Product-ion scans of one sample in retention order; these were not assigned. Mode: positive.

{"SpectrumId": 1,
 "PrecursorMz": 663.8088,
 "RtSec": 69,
 "mz": [607.316, 551.228, 608.266, 552.202, 495.271, 553.246, 496.210, 552.332, 607.915, 647.237, 609.249, 551.621, 332.203, 644.240, 600.120, 632.207, 584.023],
 "i": [999, 563, 357, 249, 122, 91, 55, 37, 34, 29, 28, 27, 25, 25, 24, 22, 21]}

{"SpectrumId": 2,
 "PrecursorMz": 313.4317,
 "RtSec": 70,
 "mz": [257.245, 296.253, 253.053, 296.932, 172.209, 294.916, 238.944, 299.897, 109.097, 243.137, 244.897, 253.935, 157.112, 225.180, 280.139, 270.053, 295.151, 293.854, 297.928, 294.193, 123.132, 180.959, 310.054, 311.879, 226.929, 172.897, 254.087, 276.965],
 "i": [999, 625, 409, 369, 338, 329, 326, 287, 286, 247, 225, 196, 195, 191, 188, 187, 178, 176, 174, 170, 161, 158, 154, 143, 141, 119, 115, 108]}

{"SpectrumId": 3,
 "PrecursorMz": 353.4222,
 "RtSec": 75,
 "mz": [215.012, 334.073, 285.022, 165.031, 335.059, 295.304, 216.976, 333.715, 321.028, 308.057, 337.885, 286.937, 215.954, 326.178, 248.115, 306.900, 285.986, 322.866, 278.039, 336.192, 226.047, 311.126, 195.115, 306.131, 317.335, 325.044, 332.077, 340.334],
 "i": [999, 904, 879, 520, 274, 253, 250, 250, 231, 201, 163, 155, 154, 146, 144, 142, 139, 135, 124, 110, 110, 103, 103, 101, 95, 91, 90, 90]}

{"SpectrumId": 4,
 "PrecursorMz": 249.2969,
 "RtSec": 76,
 "mz": [189.032, 231.061, 216.971, 189.960, 232.109, 165.084, 179.116, 157.044, 203.089, 221.084, 175.051, 207.032, 231.901],
 "i": [999, 271, 128, 54, 51, 47, 36, 34, 24, 24, 22, 21, 21]}

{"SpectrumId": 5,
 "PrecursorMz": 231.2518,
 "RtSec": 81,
 "mz": [175.079, 213.084, 170.129, 128.078, 172.120, 203.072, 171.022, 176.053, 131.147, 214.116, 133.116, 156.991, 147.084, 129.022, 149.147, 212.131, 186.022, 161.021, 204.913],
 "i": [999, 396, 311, 245, 194, 133, 129, 127, 114, 66, 49, 47, 44, 33, 32, 32, 29, 27, 22]}

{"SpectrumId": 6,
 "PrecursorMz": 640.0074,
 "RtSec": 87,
 "mz": [196.133, 612.256, 527.207, 577.066, 548.473, 310.173, 629.354, 427.289, 614.777, 562.080, 594.018, 214.130, 575.815, 622.585, 564.065, 601.354, 594.881, 605.679, 581.457, 613.316, 593.687, 597.489, 622.177, 552.842, 609.273, 528.210, 332.095, 538.441],
 "i": [999, 542, 447, 433, 328, 325, 316, 311, 302, 292, 275, 273, 248, 245, 244, 242, 237, 232, 219, 218, 213, 211, 210, 203, 202, 195, 193, 185]}

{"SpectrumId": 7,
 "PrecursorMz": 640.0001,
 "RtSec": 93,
 "mz": [621.854, 196.157, 592.811, 310.175, 621.150, 214.075, 580.215, 393.929, 611.437, 401.795, 398.842, 509.084, 291.085, 632.147, 622.135, 498.744, 398.993, 384.150, 582.099, 483.737, 576.051, 414.136, 356.866, 602.224, 539.157, 613.272, 611.705, 600.709],
 "i": [999, 736, 704, 619, 612, 502, 466, 421, 408, 382, 379, 321, 321, 301, 282, 279, 276, 272, 270, 266, 265, 265, 265, 255, 251, 249, 247, 244]}

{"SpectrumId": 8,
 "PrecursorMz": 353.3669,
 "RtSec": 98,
 "mz": [334.124, 285.007, 165.059, 214.984, 334.962, 336.097, 307.979, 329.992, 335.171, 321.049, 286.842, 216.966, 293.015, 322.938, 299.366, 327.845, 285.939, 249.897, 337.148, 307.109, 350.710, 351.178, 332.981, 219.058, 313.167, 330.834, 304.085, 255.022],
 "i": [999, 860, 700, 689, 399, 350, 316, 252, 185, 177, 168, 161, 156, 152, 152, 144, 134, 134, 131, 129, 118, 109, 102, 100, 95, 93, 91, 91]}

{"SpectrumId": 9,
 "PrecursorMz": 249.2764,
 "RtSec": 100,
 "mz": [189.041, 231.096, 217.022, 189.970, 203.099, 232.059, 231.860, 175.087, 218.026, 133.163, 165.011, 233.905],
 "i": [999, 217, 105, 88, 54, 34, 33, 31, 27, 26, 22, 21]}

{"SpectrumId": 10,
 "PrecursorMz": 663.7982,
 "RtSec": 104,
 "mz": [607.275, 551.277, 608.320, 552.273, 609.349, 495.267, 496.259, 553.256, 631.104, 607.876, 635.195, 305.055, 639.801, 644.856, 647.482, 534.459, 632.993, 648.317, 634.123, 645.461, 551.770, 616.941, 382.930, 533.961, 600.154, 334.168, 644.120, 617.945],
 "i": [999, 694, 500, 379, 102, 98, 94, 61, 42, 35, 33, 33, 33, 32, 31, 29, 29, 29, 28, 28, 27, 26, 25, 23, 23, 22, 21, 21]}

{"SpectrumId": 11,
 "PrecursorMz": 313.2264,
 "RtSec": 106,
 "mz": [295.110, 296.138, 257.164, 278.191, 258.116, 287.153, 163.085, 260.112, 297.182, 249.053, 234.116, 197.050, 153.053, 179.053, 214.053, 246.803, 284.178, 301.959, 212.116, 293.886, 198.835, 269.053, 291.022, 268.103, 119.147, 286.835, 236.087, 111.142],
 "i": [999, 854, 675, 668, 542, 373, 359, 347, 328, 322, 320, 313, 302, 281, 265, 259, 236, 229, 228, 225, 212, 208, 202, 200, 190, 176, 144, 140]}

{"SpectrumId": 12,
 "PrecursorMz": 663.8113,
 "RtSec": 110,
 "mz": [607.298, 551.239, 608.319, 552.213, 495.209, 335.068, 609.365, 553.246, 599.567, 496.202, 645.364, 590.349, 631.644, 468.023, 636.147, 628.740, 634.945, 534.888, 402.048, 647.200, 617.092, 566.959],
 "i": [999, 559, 410, 182, 158, 68, 68, 65, 49, 48, 41, 39, 37, 28, 25, 25, 24, 23, 22, 22, 21, 20]}

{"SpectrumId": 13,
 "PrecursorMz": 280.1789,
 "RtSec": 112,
 "mz": [180.020, 263.269, 245.221, 181.060, 249.048, 187.240, 237.166, 148.052, 219.128, 201.058, 150.050, 261.072, 234.947, 153.196, 182.143, 137.182, 180.868, 164.897, 269.831, 125.116, 262.070, 193.147, 125.989, 235.264, 161.047, 120.051, 263.840, 248.023],
 "i": [999, 201, 123, 121, 116, 71, 68, 68, 67, 53, 48, 46, 46, 45, 42, 42, 42, 39, 36, 34, 34, 34, 33, 33, 28, 28, 27, 26]}

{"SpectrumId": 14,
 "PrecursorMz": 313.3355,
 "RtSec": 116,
 "mz": [296.365, 277.125, 109.105, 123.091, 295.270, 270.070, 159.147, 292.991, 249.044, 241.866, 238.959, 271.043, 231.834, 221.928, 286.834, 256.054, 151.183, 179.053, 284.991, 224.286, 256.962, 140.959, 226.085, 200.052, 265.740, 214.022, 183.178, 214.959],
 "i": [999, 822, 692, 522, 502, 404, 368, 307, 306, 286, 285, 282, 274, 261, 253, 250, 233, 229, 213, 203, 203, 181, 178, 175, 175, 170, 160, 151]}

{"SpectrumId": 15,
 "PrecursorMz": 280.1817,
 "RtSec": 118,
 "mz": [180.042, 249.073, 263.191, 181.162, 182.002, 262.083, 235.832, 207.042, 230.101, 153.056, 238.149, 230.976, 252.125, 125.006, 219.872, 261.186, 255.813, 210.209, 109.053, 245.089, 264.991, 219.010, 248.084, 174.022, 136.074, 188.241, 220.074, 257.074],
 "i": [999, 163, 125, 81, 68, 66, 64, 64, 57, 55, 52, 49, 46, 45, 41, 40, 39, 37, 36, 35, 34, 33, 31, 28, 27, 27, 26, 26]}

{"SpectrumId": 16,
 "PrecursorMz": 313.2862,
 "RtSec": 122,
 "mz": [295.351, 239.129, 296.295, 295.005, 253.303, 257.237, 109.146, 256.848, 294.124, 279.334, 306.053, 296.908, 311.712, 267.218, 199.084, 271.117, 249.928, 211.181, 296.001, 241.110, 221.240, 265.053, 139.147, 277.233, 201.025, 242.210, 233.970, 201.248],
 "i": [999, 780, 698, 599, 575, 549, 535, 471, 447, 441, 366, 363, 353, 343, 309, 305, 296, 293, 278, 266, 263, 263, 250, 249, 242, 230, 223, 213]}

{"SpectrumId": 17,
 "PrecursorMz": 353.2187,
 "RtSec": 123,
 "mz": [334.107, 215.004, 336.115, 284.974, 320.952, 165.012, 331.960, 285.963, 335.084, 217.010, 287.072, 325.088, 307.046, 306.133, 307.841, 334.836, 277.942, 165.944, 292.885, 305.956, 280.272, 330.243, 324.066, 161.147, 316.204, 252.039, 294.085, 298.981],
 "i": [999, 602, 316, 279, 262, 189, 169, 149, 134, 133, 127, 120, 120, 115, 111, 106, 101, 91, 87, 82, 79, 77, 69, 69, 66, 64, 62, 59]}

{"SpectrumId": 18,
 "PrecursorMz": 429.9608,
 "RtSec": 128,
 "mz": [310.109, 385.137, 402.182, 384.125, 397.982, 311.102, 404.136, 382.047, 402.961, 403.276, 338.027, 400.918, 334.168, 378.116, 407.083, 300.116, 332.129, 388.062, 421.023, 313.218, 308.073, 422.037, 405.319, 254.070, 288.837, 422.875, 392.025, 219.100],
 "i": [999, 318, 227, 221, 216, 213, 162, 154, 154, 152, 150, 146, 137, 132, 130, 127, 118, 115, 95, 95, 91, 88, 88, 82, 77, 70, 69, 68]}

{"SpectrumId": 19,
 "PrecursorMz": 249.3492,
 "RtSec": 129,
 "mz": [189.054, 231.074, 216.978, 189.991, 203.127, 175.033, 232.109, 222.136, 188.026, 119.039, 220.961, 201.116],
 "i": [999, 359, 229, 89, 69, 59, 54, 36, 30, 25, 23, 21]}

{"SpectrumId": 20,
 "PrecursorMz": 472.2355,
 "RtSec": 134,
 "mz": [338.131, 445.170, 444.222, 339.148, 340.196, 310.187, 454.902, 436.158, 428.140, 453.959, 235.990, 458.553, 443.911, 337.072, 417.140, 427.135, 234.136, 239.085, 395.709, 287.958, 426.135, 219.043, 462.682, 453.287, 233.906, 157.991, 426.804, 264.021],
 "i": [999, 640, 476, 469, 429, 421, 381, 310, 299, 290, 271, 246, 237, 230, 223, 218, 212, 205, 198, 177, 167, 163, 162, 153, 153, 152, 149, 148]}

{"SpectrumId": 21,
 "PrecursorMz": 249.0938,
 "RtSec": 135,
 "mz": [189.006, 217.032, 231.079, 190.056, 232.080, 218.070, 165.077, 221.018, 213.083, 173.110, 205.235, 230.044, 167.147],
 "i": [999, 187, 133, 69, 44, 38, 33, 32, 27, 25, 24, 22, 21]}

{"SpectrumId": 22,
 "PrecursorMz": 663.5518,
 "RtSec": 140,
 "mz": [607.255, 551.235, 608.266, 552.273, 495.233, 607.504, 553.234, 496.162, 609.287, 648.325, 633.309, 336.100, 654.741, 618.009, 631.030, 631.999, 653.409, 599.044, 650.682, 483.840, 630.795, 551.935, 644.087, 647.170, 626.815, 616.852, 640.375, 543.328],
 "i": [999, 605, 401, 298, 112, 88, 62, 60, 53, 49, 41, 37, 36, 35, 35, 34, 33, 28, 26, 26, 24, 23, 23, 23, 23, 23, 22, 22]}

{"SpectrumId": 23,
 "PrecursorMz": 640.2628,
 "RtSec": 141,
 "mz": [214.135, 527.150, 624.238, 468.897, 309.960, 460.334, 593.955, 439.429, 562.991, 622.979, 237.897, 399.867, 597.111, 576.990, 617.803, 196.097, 621.044, 615.902, 488.022, 524.148, 631.710, 622.271, 606.938, 550.772, 526.803, 271.864, 393.088, 566.191],
 "i": [999, 633, 608, 500, 409, 400, 387, 377, 366, 357, 295, 290, 280, 280, 276, 266, 261, 254, 253, 252, 252, 250, 250, 248, 244, 234, 232, 228]}

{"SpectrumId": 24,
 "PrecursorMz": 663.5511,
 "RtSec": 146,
 "mz": [607.288, 551.249, 608.318, 552.179, 495.201, 552.324, 632.060, 609.835, 609.174, 654.269, 553.286, 496.311, 506.241, 334.059, 643.743, 586.244, 626.772, 635.866, 634.126, 627.112, 497.321, 615.664, 365.022, 638.616, 616.143, 600.050, 617.347, 502.878],
 "i": [999, 939, 516, 332, 208, 117, 84, 80, 59, 59, 56, 55, 50, 50, 47, 46, 45, 44, 44, 44, 40, 39, 38, 38, 37, 36, 36, 35]}

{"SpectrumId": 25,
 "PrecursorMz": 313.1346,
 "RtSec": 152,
 "mz": [295.063, 291.897, 250.991, 177.115, 109.119, 220.897, 174.210, 211.053, 242.300, 151.112, 296.186, 137.178, 124.084, 283.096, 257.054, 252.217, 267.177, 295.953, 283.947, 294.180, 239.209, 276.865, 280.021, 186.115, 185.178, 286.832, 197.022, 285.278],
 "i": [999, 405, 362, 333, 327, 308, 291, 282, 263, 254, 238, 227, 218, 218, 205, 189, 182, 173, 169, 167, 166, 158, 157, 156, 130, 126, 120, 97]}

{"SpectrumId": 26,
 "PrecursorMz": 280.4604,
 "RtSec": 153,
 "mz": [180.063, 181.997, 150.073, 219.092, 183.172, 247.226, 263.096, 237.053, 177.120, 206.939, 120.073, 265.223, 262.122, 249.104, 109.072, 153.118, 185.178, 245.154, 148.013, 152.961, 252.272, 165.100, 166.147, 230.057, 225.991, 276.852, 139.117, 254.109],
 "i": [999, 119, 106, 100, 89, 69, 63, 62, 62, 56, 54, 53, 51, 48, 46, 46, 45, 42, 42, 41, 39, 38, 36, 35, 35, 34, 34, 32]}

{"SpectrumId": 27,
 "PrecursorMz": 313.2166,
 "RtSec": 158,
 "mz": [296.209, 295.068, 257.087, 253.938, 293.821, 268.088, 285.970, 267.203, 297.094, 249.928, 233.866, 270.928, 283.928, 137.147, 267.804, 262.022, 169.084, 194.178, 129.142, 239.177, 185.053, 269.053, 221.053, 221.991, 301.904, 240.210, 295.345, 216.115],
 "i": [999, 666, 661, 486, 483, 396, 392, 347, 323, 317, 294, 274, 269, 257, 245, 243, 217, 202, 183, 180, 179, 174, 168, 168, 165, 161, 157, 151]}

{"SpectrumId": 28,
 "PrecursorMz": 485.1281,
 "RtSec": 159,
 "mz": [456.020, 353.984, 453.973, 453.041, 463.743, 397.770, 356.958, 322.991, 469.147, 295.954, 326.917, 440.071, 465.862, 410.156, 420.836, 320.803, 467.102, 466.051, 339.100, 357.951, 287.774, 320.053, 423.137, 416.866, 473.556, 459.247, 454.212, 278.890],
 "i": [999, 751, 563, 497, 348, 326, 324, 310, 287, 255, 238, 237, 234, 226, 226, 221, 219, 215, 210, 199, 195, 194, 192, 190, 186, 186, 182, 182]}

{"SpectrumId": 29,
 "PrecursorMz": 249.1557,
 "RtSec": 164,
 "mz": [189.074, 231.110, 217.036, 221.002, 190.048, 149.104, 229.099, 203.115, 150.175, 232.070, 147.078, 175.191, 227.834, 230.160],
 "i": [999, 209, 191, 126, 79, 57, 51, 47, 33, 30, 25, 24, 23, 21]}

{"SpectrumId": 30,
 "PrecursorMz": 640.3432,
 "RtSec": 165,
 "mz": [196.114, 617.628, 534.402, 592.982, 527.168, 308.105, 310.177, 472.304, 592.762, 618.108, 607.869, 231.991, 619.490, 215.146, 612.426, 604.032, 399.194, 602.913, 214.161, 334.960, 620.943, 631.428, 632.240, 528.264, 613.417, 596.025, 599.831, 451.740],
 "i": [999, 555, 368, 322, 316, 292, 290, 275, 274, 267, 255, 247, 235, 229, 225, 225, 224, 200, 192, 191, 191, 181, 178, 177, 176, 175, 174, 172]}

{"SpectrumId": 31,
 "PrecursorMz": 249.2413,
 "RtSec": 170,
 "mz": [189.006, 231.090, 216.998, 190.018, 165.086, 231.272, 219.146, 177.146, 221.008, 203.117, 139.058, 232.010, 123.115, 135.119, 230.113],
 "i": [999, 243, 124, 118, 66, 54, 36, 34, 31, 29, 27, 27, 27, 21, 21]}

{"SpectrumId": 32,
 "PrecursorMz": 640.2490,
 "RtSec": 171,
 "mz": [196.125, 577.142, 622.843, 214.156, 567.741, 336.081, 625.960, 633.084, 619.702, 593.021, 622.622, 565.691, 604.462, 503.399, 528.240, 197.097, 562.893, 527.169, 630.460, 269.085, 609.266, 621.966, 590.740, 432.178, 570.689, 611.897, 630.653, 537.522],
 "i": [999, 921, 812, 777, 719, 707, 679, 635, 602, 594, 583, 557, 556, 532, 519, 516, 492, 491, 483, 457, 446, 437, 420, 418, 407, 406, 398, 392]}

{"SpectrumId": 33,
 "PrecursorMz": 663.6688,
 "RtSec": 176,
 "mz": [607.310, 551.277, 608.256, 552.201, 495.303, 496.162, 632.161, 645.172, 334.128, 646.222, 618.038, 611.991, 536.041, 606.841, 632.644, 553.216, 626.341, 600.137, 644.035, 640.040, 598.744, 320.115, 647.688, 618.618, 615.940, 456.085, 536.741, 618.850],
 "i": [999, 532, 456, 194, 138, 101, 73, 63, 49, 49, 49, 46, 42, 41, 41, 41, 39, 36, 35, 32, 32, 31, 31, 31, 30, 30, 29, 28]}

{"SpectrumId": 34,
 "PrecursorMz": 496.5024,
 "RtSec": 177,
 "mz": [334.141, 470.151, 336.126, 335.175, 469.190, 474.034, 254.034, 479.059, 450.241, 467.672, 393.898, 473.806, 455.044, 385.780, 451.264, 476.471, 210.053, 477.078, 438.454, 468.000, 449.286, 465.944, 343.201, 408.158, 421.111, 477.821, 420.900, 387.908],
 "i": [999, 444, 423, 301, 214, 156, 142, 117, 116, 105, 104, 100, 92, 91, 89, 81, 81, 78, 77, 77, 77, 77, 75, 74, 74, 68, 67, 67]}

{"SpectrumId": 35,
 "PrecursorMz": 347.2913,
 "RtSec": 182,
 "mz": [329.101, 311.028, 330.078, 293.058, 312.049, 247.143, 230.994, 320.095, 331.066, 169.084, 230.061, 146.100, 149.045, 205.043, 211.038, 312.997, 260.147, 195.124, 187.155, 223.097, 229.126, 213.067, 299.866, 294.015, 275.090, 226.834, 292.777, 328.129],
 "i": [999, 764, 249, 206, 157, 117, 103, 101, 93, 91, 87, 81, 81, 78, 77, 74, 73, 71, 66, 66, 61, 60, 57, 56, 55, 55, 55, 51]}

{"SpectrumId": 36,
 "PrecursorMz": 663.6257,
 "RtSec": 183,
 "mz": [607.288, 551.230, 608.325, 552.271, 495.219, 609.348, 496.217, 616.945, 535.012, 621.429, 549.095, 644.680, 320.936, 615.942, 632.163, 647.646, 647.322, 500.886, 617.897, 553.329, 522.803, 536.336, 639.420, 644.045, 618.824, 602.867, 503.956, 399.986],
 "i": [999, 676, 329, 288, 160, 67, 61, 59, 52, 49, 42, 40, 40, 38, 38, 37, 37, 32, 31, 30, 28, 27, 27, 25, 25, 24, 23, 23]}

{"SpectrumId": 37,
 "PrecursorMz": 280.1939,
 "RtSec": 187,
 "mz": [180.020, 219.026, 181.002, 153.046, 263.171, 149.137, 231.006, 167.072, 148.045, 246.251, 261.263, 216.962, 181.997, 137.044, 234.959, 261.981, 130.045, 205.959, 120.110, 248.139, 162.115, 249.100, 179.060, 189.116, 168.116, 233.034, 263.803, 206.959],
 "i": [999, 282, 231, 226, 186, 123, 114, 112, 101, 95, 94, 94, 83, 71, 69, 68, 67, 66, 63, 61, 57, 54, 53, 51, 51, 50, 46, 45]}

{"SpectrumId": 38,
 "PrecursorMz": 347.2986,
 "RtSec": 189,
 "mz": [311.046, 320.031, 330.022, 329.057, 328.063, 248.115, 207.021, 342.834, 189.049, 284.835, 184.116, 215.261, 231.136, 225.866, 305.241, 137.147, 149.084, 317.905, 287.152, 293.063, 167.177, 324.027, 336.117, 296.928, 218.772, 129.080, 230.064, 259.022],
 "i": [999, 868, 866, 488, 447, 389, 249, 231, 209, 207, 177, 172, 159, 151, 146, 142, 135, 135, 133, 132, 126, 124, 124, 123, 115, 115, 113, 111]}

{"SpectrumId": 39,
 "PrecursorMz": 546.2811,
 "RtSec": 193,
 "mz": [472.234, 518.185, 500.288, 528.306, 519.231, 529.260, 501.177, 521.747, 528.808, 537.370, 338.047, 498.829, 512.982, 500.875, 502.218, 514.938, 520.209, 526.868, 282.081, 471.834, 473.242, 501.835, 444.106, 315.022, 308.943, 515.682, 459.094, 485.063],
 "i": [999, 918, 623, 530, 405, 232, 203, 188, 183, 178, 177, 166, 160, 140, 136, 130, 124, 120, 118, 117, 116, 111, 111, 111, 106, 106, 104, 103]}

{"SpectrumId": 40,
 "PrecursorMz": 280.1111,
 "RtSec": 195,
 "mz": [180.006, 245.100, 261.154, 263.199, 231.118, 252.087, 182.132, 249.010, 151.102, 250.959, 234.949, 253.905, 225.012, 230.276, 201.005, 153.815, 148.042, 207.078, 219.096, 220.147, 181.093, 236.928, 237.897, 176.021, 162.178, 243.203, 178.022, 204.955],
 "i": [999, 162, 130, 109, 89, 80, 73, 67, 59, 55, 54, 46, 43, 42, 38, 38, 37, 37, 36, 34, 33, 33, 33, 32, 31, 29, 28, 27]}

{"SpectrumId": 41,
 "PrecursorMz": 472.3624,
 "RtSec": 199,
 "mz": [444.194, 310.086, 233.943, 445.160, 340.083, 454.179, 411.022, 338.117, 428.121, 426.155, 453.077, 443.174, 456.012, 268.031, 311.130, 207.027, 283.102, 406.963, 452.841, 339.177, 427.160, 254.033, 261.897, 391.994, 432.904, 226.034, 308.115, 441.133],
 "i": [999, 705, 580, 562, 317, 269, 260, 251, 218, 186, 186, 174, 170, 165, 155, 153, 151, 151, 150, 149, 148, 143, 141, 139, 133, 132, 128, 124]}

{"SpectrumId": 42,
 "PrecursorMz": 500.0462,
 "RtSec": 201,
 "mz": [472.214, 336.151, 473.175, 338.136, 337.119, 339.120, 468.061, 233.970, 471.114, 469.088, 436.107, 453.179, 456.081, 482.122, 454.074, 473.829, 435.838, 470.065, 232.889, 463.966, 334.185, 456.430, 471.352, 438.709, 483.164, 478.772, 452.244, 439.981],
 "i": [999, 944, 829, 660, 627, 556, 375, 319, 296, 291, 277, 241, 230, 226, 220, 204, 194, 168, 161, 160, 157, 148, 147, 145, 144, 139, 138, 138]}

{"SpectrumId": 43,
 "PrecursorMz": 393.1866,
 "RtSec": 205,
 "mz": [300.086, 375.086, 216.064, 361.056, 301.094, 376.108, 333.093, 343.063, 357.113, 268.117, 362.064, 204.039, 217.043, 267.093, 302.077, 149.022],
 "i": [999, 628, 322, 304, 168, 117, 87, 73, 50, 46, 42, 41, 40, 21, 21, 21]}

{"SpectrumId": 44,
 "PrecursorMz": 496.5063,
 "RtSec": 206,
 "mz": [334.131, 335.101, 336.132, 420.921, 470.180, 333.150, 451.392, 436.163, 478.974, 475.280, 452.411, 435.895, 473.429, 469.200, 477.081, 438.061, 449.959, 480.013, 332.006, 421.927, 474.357, 367.942, 467.110, 433.965, 472.054, 462.229, 444.010, 279.132],
 "i": [999, 439, 297, 220, 175, 135, 130, 120, 97, 93, 93, 86, 84, 83, 81, 71, 71, 70, 69, 66, 60, 54, 54, 50, 50, 47, 47, 46]}

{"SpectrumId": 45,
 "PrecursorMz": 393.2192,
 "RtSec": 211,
 "mz": [375.124, 300.036, 376.147, 357.078, 331.263, 358.141, 269.157, 301.112, 361.055, 291.989, 216.046, 268.043, 342.871, 336.199, 359.127, 349.110, 377.159, 317.075, 251.153, 373.990, 374.782, 375.387, 347.068, 261.851, 306.928, 332.311, 367.867, 322.127],
 "i": [999, 708, 321, 233, 208, 198, 189, 179, 167, 165, 150, 129, 101, 99, 96, 92, 91, 90, 87, 86, 84, 79, 77, 74, 73, 73, 72, 69]}

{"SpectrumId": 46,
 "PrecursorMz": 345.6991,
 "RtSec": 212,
 "mz": [313.098, 314.059, 327.094, 169.069, 244.937, 295.234, 301.087, 220.963, 328.120, 265.991, 248.308, 328.348, 321.759, 170.147, 210.992, 299.139, 326.058, 287.741, 330.897, 324.122, 299.991, 269.022, 243.132, 211.991, 272.991, 329.097, 239.991, 161.178],
 "i": [999, 258, 214, 108, 53, 50, 49, 47, 45, 38, 38, 38, 36, 35, 35, 32, 32, 31, 29, 29, 28, 26, 25, 25, 24, 24, 24, 24]}

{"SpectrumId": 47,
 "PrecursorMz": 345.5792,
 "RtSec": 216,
 "mz": [313.081, 329.134, 327.158, 314.073, 316.049, 296.046, 293.023, 303.079, 311.025, 199.063, 295.031, 326.195, 235.202, 297.057, 274.995, 157.205, 181.043, 328.097, 331.116, 194.964, 113.132, 313.189, 261.040, 187.064, 121.053, 231.048, 322.933, 317.034],
 "i": [999, 846, 624, 517, 460, 286, 261, 260, 257, 256, 176, 173, 164, 155, 136, 135, 132, 128, 125, 124, 122, 112, 108, 106, 102, 101, 99, 97]}

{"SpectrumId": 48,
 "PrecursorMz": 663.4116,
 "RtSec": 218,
 "mz": [607.276, 551.275, 608.238, 552.250, 495.249, 631.020, 647.261, 632.901, 496.131, 607.535, 615.887, 617.684, 644.230, 648.951, 616.954, 639.510, 646.911, 627.906, 496.302, 626.084, 628.071, 598.866, 556.227, 646.624, 598.117, 601.112, 625.530, 643.949],
 "i": [999, 895, 480, 417, 263, 87, 76, 70, 62, 61, 58, 55, 53, 49, 48, 48, 44, 44, 42, 40, 36, 33, 32, 30, 29, 29, 29, 29]}

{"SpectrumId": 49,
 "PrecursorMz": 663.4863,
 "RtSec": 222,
 "mz": [607.284, 608.287, 551.232, 552.252, 495.245, 553.271, 609.355, 646.894, 601.180, 599.003, 626.250, 646.192, 617.783, 496.287, 627.134, 615.809, 643.536, 607.877, 632.029, 523.644, 451.961, 524.272, 454.093, 516.025, 644.152, 645.656, 606.863, 645.105],
 "i": [999, 516, 432, 295, 131, 77, 74, 66, 61, 60, 58, 56, 52, 46, 41, 39, 37, 37, 36, 33, 32, 30, 30, 30, 30, 30, 29, 29]}

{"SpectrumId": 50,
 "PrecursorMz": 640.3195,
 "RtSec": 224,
 "mz": [564.986, 596.856, 622.137, 196.048, 576.885, 567.869, 310.108, 430.178, 609.136, 621.087, 334.160, 566.939, 361.037, 427.153, 602.966, 214.187, 594.739, 604.074, 607.053, 619.999, 603.251, 600.022, 197.154, 581.649, 524.959, 590.709, 622.666, 449.974],
 "i": [999, 923, 855, 772, 755, 715, 679, 674, 654, 636, 588, 574, 573, 563, 544, 527, 522, 483, 481, 466, 456, 456, 454, 452, 446, 443, 441, 431]}

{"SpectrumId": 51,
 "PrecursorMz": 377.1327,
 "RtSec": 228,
 "mz": [359.164, 341.132, 360.131, 175.045, 342.163, 322.043, 176.026, 350.047, 343.064, 163.092, 361.142, 306.133, 162.931, 288.140, 251.059, 346.078, 358.038, 177.072, 189.058, 367.655, 251.247, 322.981, 337.068, 179.159, 160.991, 297.241, 316.181, 273.036],
 "i": [999, 682, 647, 515, 454, 216, 105, 78, 64, 61, 61, 58, 55, 53, 52, 46, 45, 41, 39, 39, 36, 35, 34, 33, 33, 33, 32, 28]}

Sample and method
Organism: Fungi
Mass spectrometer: amaZon X
Preparation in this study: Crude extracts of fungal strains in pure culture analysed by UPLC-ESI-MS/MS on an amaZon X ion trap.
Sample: method: UPLC-ESI-MS/MS, amaZon X; material: crude extract of pure fungal culture; setting: root endosphere isolate
Study: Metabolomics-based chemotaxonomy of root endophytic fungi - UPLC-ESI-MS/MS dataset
